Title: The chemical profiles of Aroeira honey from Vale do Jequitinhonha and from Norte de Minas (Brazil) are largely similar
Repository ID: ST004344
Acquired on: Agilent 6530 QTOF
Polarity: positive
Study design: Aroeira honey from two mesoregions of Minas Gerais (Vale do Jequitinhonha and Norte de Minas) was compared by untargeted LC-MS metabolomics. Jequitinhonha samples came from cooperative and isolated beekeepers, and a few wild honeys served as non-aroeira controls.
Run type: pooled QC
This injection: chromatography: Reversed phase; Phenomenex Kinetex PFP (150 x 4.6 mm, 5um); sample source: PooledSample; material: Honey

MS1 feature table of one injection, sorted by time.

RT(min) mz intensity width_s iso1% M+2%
11.06 281.135 1.6e3 7 - -
11.06 376.127 1.3e3 6 - -
11.07 323.138 3.7e3 4 29 -
11.07 129.068 1.9e3 8 - -
11.07 287.057 1.5e3 3 - -
11.07 279.157 1.3e3 28 - -
11.07 185.069 1.1e3 8 - -
11.07 162.053 1.0e3 4 - -
11.07 397.141 4.8e3 4 - -
11.07 245.091 4.7e3 4 - -
11.07 227.116 3.0e3 4 - -
11.07 247.089 2.6e3 4 - -
11.07 347.167 1.2e3 5 - -
11.07 307.108 1.2e3 3 - -
11.07 207.030 1.1e3 14 - -
11.07 233.074 1.1e3 6 - -
11.08 274.171 1.6e3 7 - -
11.08 503.187 1.4e3 6 - -
11.08 398.138 1.4e3 5 - -
11.08 482.263 1.2e3 3 - -
11.08 109.076 1.2e3 3 - -
11.08 388.162 1.1e3 12 - -
11.08 261.044 1.1e3 20 - -
11.08 307.063 1.0e3 3 - -
11.08 325.110 1.0e3 8 - -
11.09 397.138 4.7e3 5 36 -
11.09 365.110 4.0e3 6 23 -
11.09 345.153 3.3e3 6 - -
11.09 329.170 2.4e3 48 - -
11.09 109.063 1.4e3 3 - -
11.09 128.950 1.4e3 17 - -
11.09 265.021 1.3e3 9 - -
11.09 160.074 1.1e3 7 - -
11.10 351.133 2.2e3 5 - -
11.10 301.187 1.6e3 4 - -
11.10 388.097 1.3e3 4 - -
11.10 209.107 1.3e3 3 - -
11.10 163.113 1.2e3 7 - -
11.11 387.095 3.1e3 5 - -
11.11 348.123 1.8e3 11 - -
11.11 228.064 1.7e3 3 - -
11.11 217.106 1.4e3 12 - -
11.11 263.126 1.2e3 9 - -
11.12 203.081 2.4e3 5 - -
11.12 221.090 2.2e3 3 - -
11.12 201.122 1.5e3 33 - -
11.12 245.134 1.1e3 8 - -
11.12 330.174 1.0e3 6 - -
11.12 327.143 2.2e3 5 - -
11.12 401.114 1.8e3 8 - -
11.12 407.131 1.8e3 8 - -
11.12 111.008 1.1e3 8 - -
11.12 167.034 1.1e3 9 - -
11.12 175.085 1.1e3 4 - -
11.13 285.129 2.6e3 5 - -
11.13 247.085 2.0e3 7 - -
11.13 231.104 1.1e3 7 - -
11.13 375.191 1.1e3 5 - -
11.14 309.126 1.7e3 15 - -
11.14 201.080 1.6e3 5 - -
11.14 401.177 1.4e3 10 - -
11.14 409.170 1.4e3 3 - -
11.14 299.108 1.3e3 5 - -
11.14 385.203 1.3e3 4 - -
11.14 291.115 1.2e3 5 - -
11.14 352.100 1.2e3 6 - -
11.14 273.218 1.1e3 7 - -
11.15 344.148 2.4e3 9 - -
11.15 420.198 1.7e3 7 - -
11.15 135.042 1.5e3 6 - -
11.15 148.038 1.3e3 4 - -
11.16 657.366 2.8e3 5 48 -
11.16 121.063 2.6e3 7 - -
11.16 120.043 1.8e3 6 - -
11.16 141.090 1.1e3 7 - -
11.17 340.177 3.2e3 4 - -
11.17 444.242 2.0e3 4 - -
11.17 420.202 1.8e3 8 - -
11.17 169.121 1.4e3 5 - -
11.17 158.059 1.1e3 9 - -
11.17 363.216 1.1e3 5 - -
11.18 335.103 3.6e3 4 - -
11.18 137.096 3.1e3 6 - -
11.18 321.128 2.0e3 5 - -
11.18 162.055 1.4e3 9 - -
11.18 133.100 3.0e3 5 - -
11.18 123.115 2.8e3 7 - -
11.18 100.932 1.8e3 14 - -
11.18 331.173 1.7e3 5 - -
11.18 350.099 1.2e3 14 - -
11.18 277.099 1.0e3 10 - -
11.18 325.117 1.0e3 10 - -
11.19 362.217 4.7e3 4 - -
11.19 553.282 4.5e3 4 35 -
11.19 294.129 2.2e3 6 - -
11.19 109.069 1.5e3 7 - -
11.19 455.175 1.4e3 5 - -
11.19 348.160 1.4e3 4 - -
11.19 229.142 1.3e3 9 - -
11.19 459.165 1.3e3 4 - -
11.20 151.111 3.4e3 7 - -
11.20 248.090 2.9e3 4 - -
11.20 251.089 2.5e3 8 - -
11.20 305.060 1.8e3 5 - -
11.20 153.089 1.7e3 3 - -
11.20 371.127 1.5e3 3 - -
11.20 217.047 1.3e3 11 - -
11.20 198.126 1.2e3 8 - -
11.20 395.195 1.2e3 5 - -
11.21 445.175 1.9e3 4 - -
11.21 459.159 1.6e3 4 40 -
11.21 105.035 1.5e3 4 - -
11.21 309.123 1.5e3 4 - -
11.21 517.224 1.4e3 5 - -
11.21 409.160 1.4e3 10 - -
11.21 446.798 1.2e3 2 - -
11.21 127.073 1.1e3 3 - -
11.22 160.990 3.9e3 5 - -
11.22 483.175 3.0e3 5 37 -
11.22 312.120 1.8e3 5 - -
11.23 209.153 3.9e3 5 - -
11.23 459.223 3.2e3 4 - -
11.23 165.127 2.4e3 4 - -
11.23 165.090 2.0e3 8 - -
11.23 182.189 1.6e3 9 - -
11.23 209.114 1.3e3 5 - -
11.23 137.057 1.3e3 8 - -
11.23 347.167 2.0e3 7 - -
11.23 139.074 1.6e3 8 - -
11.23 146.061 1.4e3 5 - -
11.23 221.009 1.2e3 3 - -
11.23 352.095 1.2e3 7 - -
11.24 371.165 3.3e3 8 - -
11.24 299.139 3.3e3 5 - -
11.24 265.023 1.8e3 15 - -
11.24 126.967 1.4e3 24 - -
11.24 201.120 1.2e3 10 - -
11.24 160.074 1.1e3 6 - -
11.25 129.100 1.6e3 15 - -
11.25 382.148 1.1e3 8 - -
11.26 121.100 1.4e3 5 - -
11.26 231.148 1.2e3 7 - -
11.26 331.114 1.2e3 8 - -
11.26 215.125 1.1e3 8 - -
11.26 162.057 1.1e3 4 - -
11.27 245.079 1.7e3 11 - -
11.27 150.125 1.5e3 5 - -
11.27 391.284 1.1e3 14 - -
11.27 152.902 1.0e3 4 - -
11.28 144.043 3.2e3 5 - -
11.28 247.129 2.5e3 4 - -
11.28 159.082 1.3e3 21 - -
11.29 239.124 2.0e3 7 - -
11.29 446.171 1.8e3 6 - -
11.29 186.148 1.4e3 18 - -
11.29 122.128 1.3e3 7 - -
11.29 112.954 1.2e3 26 - -
11.29 109.100 4.0e3 7 - -
11.29 118.064 2.5e3 6 - -
11.29 253.103 2.5e3 6 - -
11.29 139.111 1.9e3 7 - -
11.29 441.801 1.3e3 17 - -
11.29 243.939 1.1e3 24 - -
11.30 105.033 1.2e3 15 - -
11.31 136.112 1.6e3 37 - -
11.31 167.105 1.0e3 8 - -
11.32 123.116 1.2e3 3 - -
11.32 351.134 1.1e3 3 - -
11.32 234.148 1.1e3 10 - -
11.33 254.080 2.0e3 5 - -
11.33 307.113 1.5e3 7 - -
11.33 299.110 1.1e3 5 - -
11.34 267.117 3.1e3 5 - -
11.34 153.128 1.9e3 5 - -
11.34 211.130 1.5e3 6 - -
11.34 227.127 1.5e3 4 - -
11.34 195.066 1.3e3 6 - -
11.34 308.089 1.2e3 37 - -
11.34 149.111 1.2e3 6 - -
11.34 401.205 3.9e3 4 - -
11.34 271.151 2.0e3 9 - -
11.34 370.170 1.3e3 5 - -
11.34 273.103 1.3e3 6 - -
11.34 364.233 1.3e3 4 - -
11.34 417.143 1.2e3 5 - -
11.34 300.085 1.1e3 4 - -
11.34 141.090 1.1e3 7 - -
11.35 299.104 1.3e3 8 - -
11.35 273.096 1.2e3 8 - -
11.35 134.892 1.1e3 23 - -
11.35 349.185 1.1e3 5 - -
11.36 362.191 3.3e3 5 31 -
11.36 701.393 1.6e3 4 - -
11.36 343.141 1.3e3 6 - -
11.36 421.205 1.1e3 6 - -
11.36 417.202 1.1e3 15 - -
11.36 217.106 1.1e3 10 - -
11.37 347.167 1.7e3 4 - -
11.38 311.144 1.5e3 6 - -
11.38 150.126 1.3e3 7 - -
